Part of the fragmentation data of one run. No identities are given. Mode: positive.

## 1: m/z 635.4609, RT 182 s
mz:195.0394 int:0.038
mz:337.1956 int:0.025
mz:337.2104 int:0.079
mz:355.2155 int:0.215
mz:355.2405 int:0.043
mz:635.4602 int:1.000

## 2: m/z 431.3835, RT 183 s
mz:116.9697 int:0.283
mz:134.9803 int:0.059
mz:152.9902 int:0.031
mz:195.0348 int:0.414
mz:237.0861 int:1.000
mz:237.1098 int:0.059

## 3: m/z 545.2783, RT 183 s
mz:165.0356 int:0.098
mz:183.0404 int:0.350
mz:195.0345 int:0.053
mz:229.0013 int:0.404
mz:379.1129 int:0.297
mz:435.1581 int:0.386
mz:435.1698 int:1.000
mz:435.1979 int:0.318
mz:545.2721 int:0.534

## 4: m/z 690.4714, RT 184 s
mz:184.0710 int:0.132
mz:184.0799 int:0.036
mz:690.4727 int:1.000

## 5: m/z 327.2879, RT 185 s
mz:59.0652 int:0.065
mz:81.0712 int:0.031
mz:85.0440 int:0.019
mz:89.0592 int:0.020
mz:98.9851 int:0.042
mz:133.0938 int:0.036
mz:152.0672 int:0.078
mz:153.0718 int:0.048
mz:228.0909 int:0.106
mz:235.2435 int:0.016
mz:248.9377 int:0.050
mz:271.2649 int:0.035
mz:327.2889 int:1.000

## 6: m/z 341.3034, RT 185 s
mz:59.0639 int:0.557
mz:69.0726 int:0.159
mz:83.0839 int:0.388
mz:85.0667 int:0.422
mz:116.9703 int:0.276
mz:137.0959 int:0.075
mz:152.0695 int:0.473
mz:165.0653 int:0.328
mz:165.0892 int:0.082
mz:228.0920 int:0.097
mz:229.0459 int:0.290
mz:263.2365 int:0.657
mz:265.0588 int:0.416
mz:267.1579 int:0.104
mz:281.2447 int:1.000
mz:323.2169 int:0.345
mz:323.2405 int:0.345

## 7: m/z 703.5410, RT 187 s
mz:184.0735 int:0.398
mz:185.1556 int:0.011
mz:509.2921 int:0.028
mz:509.3092 int:0.035
mz:685.3101 int:0.044
mz:703.5410 int:1.000

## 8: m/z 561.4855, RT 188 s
mz:195.0359 int:0.020
mz:217.0177 int:1.000
mz:367.2841 int:0.104
mz:501.2957 int:0.033
mz:543.4714 int:0.041
mz:561.4841 int:0.646

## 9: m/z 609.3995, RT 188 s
mz:166.0967 int:0.021
mz:167.0693 int:0.249
mz:184.0753 int:0.072
mz:303.0835 int:0.062
mz:415.2092 int:1.000
mz:418.6761 int:0.022
mz:432.3967 int:0.030
mz:433.3658 int:0.177
mz:433.3779 int:0.022
mz:433.3878 int:0.030
mz:549.2849 int:0.025
mz:565.2567 int:0.038
mz:609.3920 int:0.416

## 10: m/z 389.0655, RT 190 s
mz:116.9686 int:0.340
mz:134.9798 int:0.052
mz:152.9881 int:0.021
mz:195.0361 int:1.000
mz:371.0536 int:0.176
mz:389.0652 int:0.048

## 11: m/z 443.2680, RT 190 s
mz:116.9709 int:0.081
mz:195.0404 int:0.024
mz:239.1362 int:0.027
mz:308.2351 int:0.020
mz:309.2093 int:0.758
mz:309.2409 int:0.041
mz:323.2233 int:0.142
mz:327.2195 int:0.063
mz:327.2350 int:0.016
mz:383.2472 int:0.141
mz:443.2671 int:1.000

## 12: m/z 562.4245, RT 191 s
mz:104.1079 int:0.058
mz:184.0734 int:0.055
mz:217.0169 int:1.000
mz:218.0218 int:0.332
mz:367.2891 int:0.044
mz:368.2843 int:0.100
mz:401.2030 int:0.023
mz:502.2746 int:0.091
mz:562.4219 int:0.434

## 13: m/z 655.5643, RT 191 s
mz:59.0625 int:0.080
mz:219.1734 int:0.796
mz:582.2411 int:0.251
mz:614.5107 int:0.194
mz:638.2766 int:0.066
mz:638.3075 int:1.000
mz:638.3378 int:0.362
mz:655.5569 int:0.133
mz:655.5732 int:0.200

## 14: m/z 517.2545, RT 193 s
mz:146.8691 int:0.015
mz:148.8849 int:0.042
mz:148.8976 int:0.023
mz:232.9840 int:0.484
mz:250.9937 int:0.065
mz:515.6193 int:0.057
mz:517.2502 int:1.000

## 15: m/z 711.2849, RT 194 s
mz:146.8745 int:0.030
mz:232.9820 int:0.033
mz:324.9070 int:0.143
mz:427.0106 int:1.000
mz:445.0284 int:0.136
mz:711.2816 int:0.844

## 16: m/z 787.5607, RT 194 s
mz:184.0752 int:0.028
mz:309.2093 int:0.277
mz:327.2354 int:0.017
mz:383.2462 int:0.067
mz:401.2581 int:0.051
mz:401.2719 int:0.023
mz:443.2673 int:0.842
mz:475.2932 int:0.037
mz:503.1839 int:0.032
mz:593.4366 int:0.018
mz:635.4896 int:0.068
mz:651.4433 int:0.019
mz:653.5020 int:0.111
mz:667.5131 int:0.029
mz:709.4673 int:0.040
mz:727.3933 int:0.040
mz:727.4817 int:0.025
mz:727.5388 int:0.419
mz:787.5645 int:1.000

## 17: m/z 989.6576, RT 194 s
mz:309.2088 int:0.034
mz:383.2485 int:0.068
mz:429.2482 int:0.011
mz:443.2616 int:0.015
mz:471.2571 int:0.010
mz:499.2520 int:0.079
mz:499.2821 int:0.016
mz:523.2515 int:0.025
mz:541.2661 int:0.011
mz:559.2739 int:0.040
mz:585.3572 int:0.028
mz:645.3466 int:0.014
mz:645.3767 int:0.052
mz:705.3866 int:0.042
mz:705.4208 int:0.016
mz:705.4761 int:0.016
mz:817.5104 int:0.016
mz:847.5488 int:0.028
mz:915.6934 int:0.032
mz:915.7269 int:0.015
mz:926.6271 int:0.015
mz:929.6378 int:0.265
mz:929.6831 int:0.029
mz:929.7183 int:0.201
mz:929.7562 int:0.011
mz:971.6509 int:0.015
mz:986.4855 int:0.019
mz:989.6592 int:1.000

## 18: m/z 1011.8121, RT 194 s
mz:309.2073 int:0.043
mz:383.2509 int:0.030
mz:401.2567 int:0.031
mz:635.4919 int:0.051
mz:653.5042 int:0.043
mz:667.5165 int:0.975
mz:727.5410 int:0.106
mz:929.7163 int:0.040
mz:951.6342 int:0.033
mz:1011.8092 int:1.000

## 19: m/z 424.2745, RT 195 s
mz:323.2260 int:1.000
mz:341.2338 int:0.109
mz:364.2548 int:0.088
mz:383.2498 int:0.107
mz:424.2794 int:0.052

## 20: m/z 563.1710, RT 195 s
mz:117.0099 int:0.114
mz:533.1317 int:0.028
mz:533.1625 int:0.156
mz:533.1920 int:0.038
mz:561.3965 int:0.029
mz:563.1730 int:1.000

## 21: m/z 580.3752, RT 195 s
mz:116.9689 int:0.055
mz:116.9775 int:0.071
mz:195.0352 int:1.000
mz:195.0567 int:0.038
mz:219.1746 int:0.248
mz:580.3674 int:0.165

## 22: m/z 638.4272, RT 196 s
mz:59.0637 int:0.651
mz:232.9817 int:0.217
mz:393.0896 int:0.047
mz:526.1812 int:0.163
mz:526.2184 int:0.217
mz:578.2830 int:0.399
mz:582.2512 int:0.428
mz:638.4208 int:1.000

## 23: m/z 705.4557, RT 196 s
mz:184.0755 int:0.284
mz:185.0741 int:0.268
mz:557.3547 int:0.116
mz:645.3665 int:1.000
mz:664.4661 int:0.476

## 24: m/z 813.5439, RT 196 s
mz:184.0723 int:0.195
mz:195.0368 int:0.005
mz:322.9420 int:0.033
mz:427.0116 int:0.083
mz:427.0321 int:0.054
mz:428.0147 int:0.049
mz:461.1814 int:0.024
mz:474.0199 int:0.065
mz:476.1614 int:0.016
mz:619.1876 int:0.077
mz:619.4211 int:0.031
mz:619.4875 int:0.202
mz:628.5419 int:0.019
mz:655.2154 int:0.067
mz:709.4661 int:0.040
mz:728.3959 int:0.020
mz:753.2184 int:0.010
mz:753.3248 int:0.020
mz:753.3905 int:0.055
mz:754.4965 int:0.010
mz:795.5278 int:0.252
mz:813.5504 int:1.000

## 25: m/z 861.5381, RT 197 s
mz:195.0407 int:0.024
mz:232.9785 int:0.053
mz:503.2346 int:0.228
mz:503.2537 int:0.131
mz:503.2699 int:0.078
mz:517.2572 int:0.238
mz:577.2730 int:1.000
mz:577.3043 int:0.084
mz:801.4991 int:0.198

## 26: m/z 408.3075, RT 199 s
mz:81.0207 int:0.156
mz:94.0277 int:0.042
mz:116.9715 int:0.025
mz:127.0867 int:0.062
mz:136.0705 int:0.027
mz:149.0243 int:0.029
mz:150.0913 int:0.029
mz:151.1021 int:0.058
mz:164.1031 int:0.060
mz:178.1203 int:0.126
mz:195.0369 int:0.263
mz:206.1477 int:0.068
mz:220.1672 int:0.070
mz:221.1753 int:0.607
mz:222.1848 int:0.035
mz:232.9796 int:0.072
mz:248.1749 int:0.037
mz:249.1703 int:0.074
mz:250.1779 int:1.000
mz:266.1734 int:0.218
mz:294.1575 int:0.094
mz:295.1769 int:0.027
mz:307.2495 int:0.110
mz:326.2227 int:0.028
mz:362.3002 int:0.217
mz:366.1942 int:0.045
mz:373.3075 int:0.061
mz:408.3118 int:0.508

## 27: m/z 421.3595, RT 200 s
mz:59.0672 int:0.146
mz:149.0221 int:0.337
mz:154.9321 int:0.118
mz:169.0300 int:0.359
mz:184.0688 int:0.043
mz:195.0359 int:0.639
mz:195.0554 int:0.088
mz:198.9590 int:0.423
mz:227.1429 int:0.286
mz:257.0062 int:1.000
mz:275.0126 int:0.052
mz:300.9880 int:0.329
mz:314.0182 int:0.224
mz:317.0514 int:0.169
mz:326.0409 int:0.057
mz:339.2006 int:0.640
mz:361.0851 int:0.240
mz:403.3543 int:0.254

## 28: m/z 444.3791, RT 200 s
mz:59.0620 int:0.384
mz:324.2299 int:1.000
mz:409.3598 int:0.225

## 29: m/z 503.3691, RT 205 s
mz:116.9762 int:0.065
mz:253.0876 int:0.071
mz:253.1123 int:0.024
mz:323.2244 int:0.027
mz:503.3632 int:1.000

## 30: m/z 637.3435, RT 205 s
mz:147.1153 int:0.008
mz:165.0319 int:0.027
mz:297.1194 int:0.026
mz:353.1894 int:0.107
mz:401.1753 int:0.013
mz:442.9864 int:0.014
mz:525.2058 int:0.039
mz:525.2359 int:0.006
mz:581.2710 int:0.151
mz:635.3873 int:0.012
mz:637.3403 int:1.000

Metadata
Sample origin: Homo sapiens
Sample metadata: material: plasma; method: QTOF positive mode
Study: Metabolomics Workbench ST000661 - GNPS - CHOICE clinical weight loss study
